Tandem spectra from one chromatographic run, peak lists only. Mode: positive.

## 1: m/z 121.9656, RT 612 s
93.9584	10
98.0047	10
98.9407	9
106.0595	5
107.0103	16
116.9696	10
121.9648	100

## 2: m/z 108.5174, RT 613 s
79.9384	11
80.9427	47
84.0835	40
85.0057	51
85.0485	40
93.0059	35
95.0136	66
97.0088	62
97.9529	24
98.0128	75
98.9461	31
105.0202	34
106.0156	100

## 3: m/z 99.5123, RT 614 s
79.0002	2
83.9984	2
87.0035	10
87.9659	1
88.0044	27
88.0262	2
88.0917	2
89.9517	1
92.9460	4
93.0019	2
96.0099	10
97.0094	100
97.1254	2
98.0070	6

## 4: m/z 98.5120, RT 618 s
86.0062	16
86.0285	4
87.0044	91
87.0834	3
88.0043	17
88.0241	3
88.9505	3
90.9458	4
94.9947	2
95.0114	14
95.0299	4
96.0096	100
96.0781	4
97.0105	38

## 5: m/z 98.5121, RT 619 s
74.9512	2
77.9968	2
79.0022	3
85.9459	6
86.0055	11
87.0046	73
87.0698	4
88.0046	4
88.0230	4
88.9564	3
89.9492	3
90.9445	4
95.0117	13
96.0095	100
96.9130	1
97.0120	28

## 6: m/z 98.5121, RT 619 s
74.9376	5
78.0022	7
85.9456	8
86.0083	4
87.0040	100
88.0229	5
88.9504	9
89.0070	7
95.0122	19
96.0098	69
96.1164	2

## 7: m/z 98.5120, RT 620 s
77.9984	21
86.0050	8
87.0040	96
88.0086	8
88.0220	4
90.9447	5
95.0103	21
95.0307	7
95.9406	5
96.0096	100
97.0069	14

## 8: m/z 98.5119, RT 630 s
74.9490	4
87.0038	55
90.9509	7
96.0086	100
96.0781	3
96.0959	9
97.0085	15

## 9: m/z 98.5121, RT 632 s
77.9982	9
84.9483	7
86.0063	29
87.0040	38
90.9485	5
95.0122	5
96.0102	100

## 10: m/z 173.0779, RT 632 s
89.9402	6
107.9533	10
111.9622	5
113.9675	7
125.9634	10
126.9580	5
128.9389	5
128.9846	5
130.9648	18
132.0067	6
143.9734	11
148.9756	62
149.9788	6
150.0159	17
155.1089	6
155.9736	7
164.9851	5
173.0774	100

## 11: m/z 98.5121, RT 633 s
77.9996	12
86.0066	13
86.0848	6
87.0058	69
88.9504	5
90.9481	6
92.9499	7
95.0105	13
96.0091	100
97.0087	17

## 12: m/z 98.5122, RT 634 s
86.0100	14
86.9489	12
87.0039	79
96.0097	100

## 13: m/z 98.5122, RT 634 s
78.0002	6
87.0047	100
87.0263	7
88.0238	7
90.9479	11
95.0116	7
96.0091	81

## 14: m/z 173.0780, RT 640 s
84.9612	2
90.9511	2
104.0064	3
107.9494	6
109.1062	4
117.9812	3
122.0173	6
125.9595	4
126.9618	2
130.9626	3
141.9810	3
144.9605	2
148.9748	22
149.9710	3
150.0141	18
153.9622	2
163.0255	3
173.0778	100

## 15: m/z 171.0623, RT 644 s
97.0220	6
102.9471	5
107.9512	5
121.0148	5
122.9670	10
128.9517	5
128.9742	6
130.9661	9
146.9684	11
147.9655	5
148.0176	11
148.9774	29
153.0908	4
158.9548	4
159.9698	5
160.9718	4
167.9700	4
171.0626	100

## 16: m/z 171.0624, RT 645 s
84.9599	6
85.9466	8
87.0450	4
89.9468	9
102.9485	4
113.9613	5
117.9416	5
122.9729	13
125.9590	12
131.9731	6
137.9699	6
143.9760	8
148.0211	6
148.9771	31
149.9739	5
150.0119	5
155.9753	8
171.0620	100

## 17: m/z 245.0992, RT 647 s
97.9675	8
105.9316	8
109.9511	6
139.0535	7
142.9499	5
157.9617	6
164.1510	5
179.0141	7
179.9502	8
181.9584	7
186.9365	6
197.9601	6
199.0570	7
204.9789	7
209.9275	6
222.0188	11
228.9754	7
245.0982	100

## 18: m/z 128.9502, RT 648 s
87.0432	23
91.9559	17
100.9471	25
110.0097	17
114.0461	22
114.9701	74
116.9735	14
120.0259	14
128.9521	100

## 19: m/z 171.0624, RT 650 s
103.0236	3
107.9505	3
131.9512	5
131.9751	6
141.9536	6
142.9515	5
143.9751	3
146.9889	5
147.9808	4
148.9754	16
149.9660	4
158.9665	8
167.9665	9
171.0628	100

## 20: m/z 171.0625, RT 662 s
84.9587	3
97.9674	5
103.9534	3
118.9808	3
125.9622	3
128.9691	8
131.9749	3
132.9588	7
142.0290	5
142.9526	3
148.0191	5
148.9803	7
155.9684	6
158.9543	3
162.0070	4
166.0005	4
167.9810	4
171.0624	100

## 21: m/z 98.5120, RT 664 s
74.9526	5
83.9989	6
86.0057	13
87.0049	55
88.0064	6
88.9521	5
90.9461	11
96.0090	100

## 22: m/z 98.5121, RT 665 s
77.0039	8
86.0061	12
87.0049	90
89.9350	5
90.9444	11
95.0101	7
96.0095	100

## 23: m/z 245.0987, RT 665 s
132.9680	7
151.9598	8
154.9725	5
167.1372	6
181.9804	6
183.1727	8
188.9619	6
196.9203	7
201.0195	6
202.9680	9
206.1551	11
216.0016	9
216.0502	6
223.7453	8
224.1799	5
226.8844	7
227.1065	8
245.0991	100

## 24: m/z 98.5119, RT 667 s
86.0062	20
87.0042	100
90.9471	6
95.0103	17
96.0087	98
97.0108	7

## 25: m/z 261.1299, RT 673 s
117.9705	2
123.1140	7
131.9866	6
146.9540	4
148.9739	3
150.9159	5
160.9695	6
195.9672	4
199.1693	4
214.9234	4
215.0927	8
237.8901	7
259.1175	22
261.1329	100

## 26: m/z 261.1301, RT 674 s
87.0467	5
89.9359	5
124.0843	5
131.0822	7
133.0271	3
175.0515	6
175.9653	6
177.0010	2
178.9894	5
179.0541	5
199.1699	6
205.0161	8
259.1161	3
261.1304	100

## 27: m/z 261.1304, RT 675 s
106.9631	7
109.1003	4
145.0401	5
154.9777	4
191.9827	5
199.1672	6
207.0339	5
218.9739	6
229.1303	5
236.9420	6
241.1924	3
254.8519	6
259.1175	13
261.1321	100

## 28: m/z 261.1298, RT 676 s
123.1180	4
167.9816	4
170.9908	4
171.1369	4
186.0142	5
191.0350	4
200.9912	4
214.0282	5
233.1649	4
235.9257	2
237.9480	10
244.0902	5
259.0616	4
259.1139	9
261.1295	100

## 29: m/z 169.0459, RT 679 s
85.0644	9
89.0575	13
125.0364	9
126.9763	15
130.9779	11
140.9510	11
144.9857	5
151.0961	100
152.1000	21
156.9745	14
169.0475	74

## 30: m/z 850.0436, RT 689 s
175.9879	8
182.9721	4
192.0082	4
243.9419	6
245.9373	16
246.9190	4
265.9427	5
317.9441	5
319.9342	6
543.9475	4
573.1503	4
655.9664	4
675.9734	10
693.9942	4
807.7936	4
808.0013	100
809.0054	21
850.0433	13

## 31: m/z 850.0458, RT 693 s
175.9876	3
210.9641	3
227.1423	2
227.9241	3
243.9404	7
245.9357	8
247.9276	5
248.9173	6
266.9246	3
388.9857	3
431.9444	3
523.9577	3
543.9654	2
563.9700	6
655.9637	4
675.9892	13
807.9998	100
809.0066	12

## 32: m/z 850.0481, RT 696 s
210.9213	4
243.9375	5
245.9355	16
246.9190	10
247.0037	5
248.9172	4
317.9408	5
359.7584	3
431.9459	4
543.9445	5
563.9681	6
655.9792	5
675.9847	9
676.9857	5
693.9827	4
807.9998	100
809.0065	15
850.0477	12

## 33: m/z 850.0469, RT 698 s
175.9906	8
185.9484	6
212.9168	3
225.9313	3
227.9293	3
243.9446	5
245.9340	13
299.9301	5
451.9579	3
471.9574	5
655.9694	3
675.9815	10
676.9785	3
695.9869	4
808.0007	100
809.0067	21
810.0270	5
850.0461	7

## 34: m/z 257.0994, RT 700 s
89.0611	20
90.0630	8
105.0663	7
110.0376	15
121.1063	17
128.0597	11
133.0787	12
151.0456	15
218.0929	9
225.8922	8
231.0651	7
239.1480	38
255.2217	5
257.0970	100

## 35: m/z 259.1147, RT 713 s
146.9744	6
201.1343	6
212.2351	5
231.0782	4
239.2078	6
240.2675	6
257.1010	12
257.2996	8
259.1158	100

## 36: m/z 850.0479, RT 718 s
175.9887	2
227.9254	2
245.9354	7
246.9212	6
247.9299	4
299.9283	2
319.9329	5
358.9353	2
431.9488	2
543.9566	2
563.9713	3
635.9813	2
675.9794	10
693.9929	3
807.9996	100
809.0071	18
809.9955	3
850.0452	9

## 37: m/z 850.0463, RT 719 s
87.0441	4
161.0307	3
182.9708	3
243.9370	5
245.9361	21
246.9245	3
248.9150	4
319.9355	3
320.9126	3
451.9508	4
543.9612	4
563.9613	3
655.9707	3
675.9889	9
808.0025	100
809.0021	14
809.9966	4
850.0453	9

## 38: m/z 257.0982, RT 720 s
81.0737	51
88.0745	43
108.0795	23
166.1268	55
237.2196	50
238.2592	33
255.0017	15
257.0986	100

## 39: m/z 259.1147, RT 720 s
88.0790	6
142.1175	9
230.2444	5
257.2648	28
259.1129	100

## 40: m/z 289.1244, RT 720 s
84.0460	17
118.9732	7
179.0936	11
208.2095	14
227.2028	5
238.2296	10
260.0083	11
271.2432	22
287.1129	25
287.1487	17
287.1991	12
289.1229	100

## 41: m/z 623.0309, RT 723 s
125.9920	26
208.9263	15
225.9291	16
228.9091	16
243.9405	39
245.9399	32
246.9196	18
247.9331	51
254.9325	16
289.9505	24
331.9533	23
351.9555	16
393.9688	16
413.9746	20
475.9926	16
540.0042	61
558.0178	14
623.0322	100

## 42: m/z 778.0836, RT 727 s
117.0943	8
122.0052	10
184.0734	9
201.9799	8
229.1913	8
243.9415	11
246.9227	10
297.9380	8
337.9462	10
387.9941	8
449.9632	8
561.9680	17
693.9177	8
693.9889	100
694.9926	12
736.0339	25
737.0432	8
778.0827	13

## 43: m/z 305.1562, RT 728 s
164.9073	14
171.1399	12
181.8388	15
199.1736	20
289.1170	12
302.8295	9
303.1446	48
305.1584	100

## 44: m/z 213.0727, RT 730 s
89.0565	6
151.1002	10
170.0399	11
194.1521	11
195.1234	13
213.0758	100

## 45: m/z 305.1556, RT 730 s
109.1009	10
111.0827	10
199.1693	8
215.1275	11
227.1740	8
303.1049	42
303.1383	71
305.1539	100

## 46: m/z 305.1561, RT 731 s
84.0786	5
87.0446	7
95.0490	12
102.0571	10
199.1724	9
235.0935	7
241.8611	8
289.2156	7
303.1407	100
303.2260	7
305.1550	93

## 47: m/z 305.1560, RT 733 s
166.8740	5
168.0757	10
176.1146	6
234.8843	8
290.2375	4
303.0991	7
303.1403	45
303.2054	6
305.1581	100

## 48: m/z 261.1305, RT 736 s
199.1704	7
259.1122	20
261.1284	100

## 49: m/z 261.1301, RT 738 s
87.1098	3
215.0830	3
218.0904	3
236.8785	3
259.1191	23
261.1297	100

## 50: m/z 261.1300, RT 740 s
130.0868	2
218.8712	2
241.2591	1
242.8871	2
256.8909	1
259.0855	4
259.1145	4
261.1296	100

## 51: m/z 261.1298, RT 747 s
163.1534	4
207.1292	4
208.8860	1
212.9361	2
230.8862	4
231.8934	4
236.8774	2
254.9552	2
259.1137	11
261.1300	100

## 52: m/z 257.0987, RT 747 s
124.0872	14
133.0896	8
140.1420	13
155.0620	21
156.0198	10
177.1171	13
197.0576	12
203.9083	8
233.9072	11
239.1433	10
257.0992	100

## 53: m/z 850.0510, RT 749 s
161.0354	4
175.9884	6
185.9505	4
212.9187	4
234.9710	7
243.9387	4
245.9350	14
246.9227	5
249.8984	4
258.9585	5
297.9317	3
299.9296	6
563.9677	6
675.9725	6
676.9512	4
808.0009	100
809.0022	13
850.0446	11

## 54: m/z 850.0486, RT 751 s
185.9491	8
210.9165	5
212.9163	6
227.1770	7
245.9388	17
247.9303	10
263.9471	8
337.9445	5
388.9796	5
391.9325	5
431.9578	6
543.9578	9
564.9810	5
655.9731	6
675.9752	12
807.9957	100
808.9940	19
850.0557	14

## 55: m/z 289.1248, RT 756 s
119.8926	15
123.1166	12
166.0948	11
167.0855	6
193.1372	8
225.8880	8
227.1967	18
287.1008	20
289.1242	100

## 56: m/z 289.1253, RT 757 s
99.0828	8
131.9710	6
133.9693	6
166.0928	8
181.0787	5
203.9388	7
209.1308	8
226.8924	6
227.2006	14
228.1992	7
238.9147	11
245.1084	7
246.0273	9
274.8916	11
287.0699	9
287.1136	24
287.1500	8
289.1226	100

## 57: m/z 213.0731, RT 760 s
89.0584	31
90.0639	15
90.8962	8
90.9094	16
107.0680	23
107.0852	13
126.0472	23
131.9669	10
168.8986	11
171.0941	14
188.9261	22
193.9312	10
195.1203	41
210.9210	10
213.0742	100

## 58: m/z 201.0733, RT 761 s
114.9705	53
117.9381	13
124.9714	12
128.9453	27
131.9683	11
135.9382	17
141.0872	11
146.9616	37
147.9659	11
149.9822	11
153.9546	100
155.9734	13
158.9603	58
176.9728	32
177.9748	17
189.0035	12
194.9684	12
201.0695	95

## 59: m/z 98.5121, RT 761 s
77.9987	7
86.0063	4
87.0046	70
95.0146	10
96.0092	100
97.0082	9

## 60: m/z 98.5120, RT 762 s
86.0062	3
87.0047	51
88.0037	12
88.9473	4
90.9167	4
90.9479	5
92.9475	2
95.0107	10
96.0090	100
97.0078	11

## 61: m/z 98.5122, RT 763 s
75.9438	11
85.0829	18
86.0062	26
87.0047	100
88.0035	10
90.9475	13
92.9541	17
95.0139	17
96.0096	58
97.0089	41

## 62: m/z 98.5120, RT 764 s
78.9978	3
86.0049	5
87.0042	88
87.9491	4
88.0057	13
88.1127	2
90.9462	4
95.0115	17
95.9445	2
96.0093	100
97.0100	44

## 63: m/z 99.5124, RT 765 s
74.9378	1
78.0004	3
87.0050	65
87.0494	2
88.0052	20
89.9643	1
90.9465	5
94.9562	2
96.0099	81
97.0100	100
98.0072	8

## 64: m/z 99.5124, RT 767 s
77.9984	3
79.0033	2
84.0394	1
86.9588	2
87.0044	36
88.0046	21
90.9479	2
95.9730	1
96.0092	51
96.9665	1
97.0101	100
97.0869	1
98.0077	12

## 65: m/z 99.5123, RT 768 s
74.9383	4
77.9992	6
87.0041	43
88.0045	15
90.9473	9
92.9465	3
93.0057	3
96.0094	60
96.0921	2
96.9889	2
97.0098	100
98.0074	14

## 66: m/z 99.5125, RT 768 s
74.9116	3
74.9367	2
78.0007	8
78.9991	2
87.0050	28
87.1117	5
88.0046	12
89.0050	3
92.9474	4
95.0116	5
96.0091	72
97.0092	100
97.0514	3
97.9024	3

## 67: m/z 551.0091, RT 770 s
95.0085	36
115.9624	48
131.9759	20
133.9714	70
135.9710	36
151.9800	28
246.9243	52
247.9360	22
321.9287	21
480.9943	40
481.9805	18
497.4768	18
526.9899	43
527.9876	100
528.4941	22
528.9897	16
537.0002	60
537.9947	41

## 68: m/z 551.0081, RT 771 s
90.9466	12
95.0098	31
115.9625	69
117.9569	17
133.9721	100
135.9694	13
229.9247	14
245.9408	25
247.9323	27
471.9941	26
480.9870	27
519.0045	16
526.4952	18
526.9963	44
527.9894	51
528.4887	20
536.9990	85
538.0004	30

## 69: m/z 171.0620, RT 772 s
84.9597	10
88.9063	3
88.9527	10
89.9375	3
116.9697	3
125.9607	3
140.0765	6
146.9790	6
171.0625	100

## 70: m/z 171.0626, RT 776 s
79.0544	8
84.9519	6
88.9499	11
89.9382	6
112.9573	5
128.9525	8
130.9659	7
131.9764	4
143.9783	10
148.0212	7
148.9759	14
149.0228	5
164.9925	5
166.9516	4
167.9601	3
171.0623	100

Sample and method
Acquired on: maXis
This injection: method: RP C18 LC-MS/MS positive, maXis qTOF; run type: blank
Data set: AMG 500 antibiotics 09222016
